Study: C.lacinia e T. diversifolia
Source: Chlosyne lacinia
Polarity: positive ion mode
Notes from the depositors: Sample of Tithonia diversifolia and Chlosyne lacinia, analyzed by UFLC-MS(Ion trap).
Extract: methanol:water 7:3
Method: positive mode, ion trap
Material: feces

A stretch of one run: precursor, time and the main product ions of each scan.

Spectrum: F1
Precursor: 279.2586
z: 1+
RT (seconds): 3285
    149.1215:100
    191.1482:4
    201.1241:10
    204.2253:6
    205.1405:35
    219.1391:55

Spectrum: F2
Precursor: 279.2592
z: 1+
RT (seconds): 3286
    149.0926:100
    201.0573:16
    205.0871:44
    219.1145:58
    223.1793:6

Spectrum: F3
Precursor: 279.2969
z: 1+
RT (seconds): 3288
    149.1419:100
    201.1589:5
    205.0959:48
    219.0979:55

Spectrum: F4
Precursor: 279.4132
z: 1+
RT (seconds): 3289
    149.1153:100
    201.1368:13
    205.1223:46
    219.1516:60

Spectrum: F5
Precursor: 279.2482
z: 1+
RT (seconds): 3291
    149.1318:100
    201.1196:12
    205.1360:40
    219.0957:75

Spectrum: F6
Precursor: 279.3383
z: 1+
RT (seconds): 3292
    149.1198:100
    201.1416:14
    205.1808:47
    219.1171:75
    223.2152:6

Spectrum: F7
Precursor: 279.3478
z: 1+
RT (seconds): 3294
    149.0905:100
    201.1065:17
    205.1428:55
    219.1190:100
    223.1499:8

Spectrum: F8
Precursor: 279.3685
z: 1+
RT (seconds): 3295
    149.1153:100
    201.0574:22
    205.1454:59
    219.1569:71

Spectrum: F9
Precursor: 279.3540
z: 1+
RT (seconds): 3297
    149.1181:100
    201.0954:11
    205.1316:44
    219.1523:53

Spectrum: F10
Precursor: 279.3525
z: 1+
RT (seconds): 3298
    149.1073:100
    201.0678:12
    201.2195:4
    205.0918:47
    219.1380:79

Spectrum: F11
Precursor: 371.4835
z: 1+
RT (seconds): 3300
    129.1691:100
    147.1401:60
    240.8883:5
    241.2183:24
    259.2922:52
    309.3671:5
    355.0961:26

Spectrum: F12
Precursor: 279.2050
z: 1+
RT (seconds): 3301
    149.1028:100
    201.0901:8
    205.1112:48
    219.1474:71
    261.1309:5

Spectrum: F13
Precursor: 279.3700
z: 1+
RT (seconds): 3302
    149.1132:100
    191.1689:5
    201.1434:8
    205.1175:60
    219.1045:57

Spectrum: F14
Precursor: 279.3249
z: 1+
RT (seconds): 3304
    149.1128:100
    201.0735:6
    205.1262:31
    219.1060:78
    243.1171:4

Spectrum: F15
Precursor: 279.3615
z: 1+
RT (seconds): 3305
    149.1400:100
    201.1291:9
    205.1041:31
    219.1322:57
    223.2254:5

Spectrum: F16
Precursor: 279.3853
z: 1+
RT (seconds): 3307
    149.1203:100
    201.0789:10
    205.1567:52
    219.1257:63
    223.1201:11

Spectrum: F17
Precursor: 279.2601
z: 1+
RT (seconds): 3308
    149.1273:100
    201.1314:14
    205.1282:51
    219.1075:56

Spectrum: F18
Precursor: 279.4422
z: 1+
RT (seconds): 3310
    149.1309:100
    201.1616:8
    205.1216:44
    219.1332:63

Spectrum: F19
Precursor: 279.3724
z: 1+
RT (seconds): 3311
    149.1264:100
    201.1067:11
    205.1478:48
    219.1388:73
    223.1371:4

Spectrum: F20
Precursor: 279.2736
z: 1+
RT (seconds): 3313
    149.1048:100
    201.1626:7
    205.1421:36
    219.1216:51
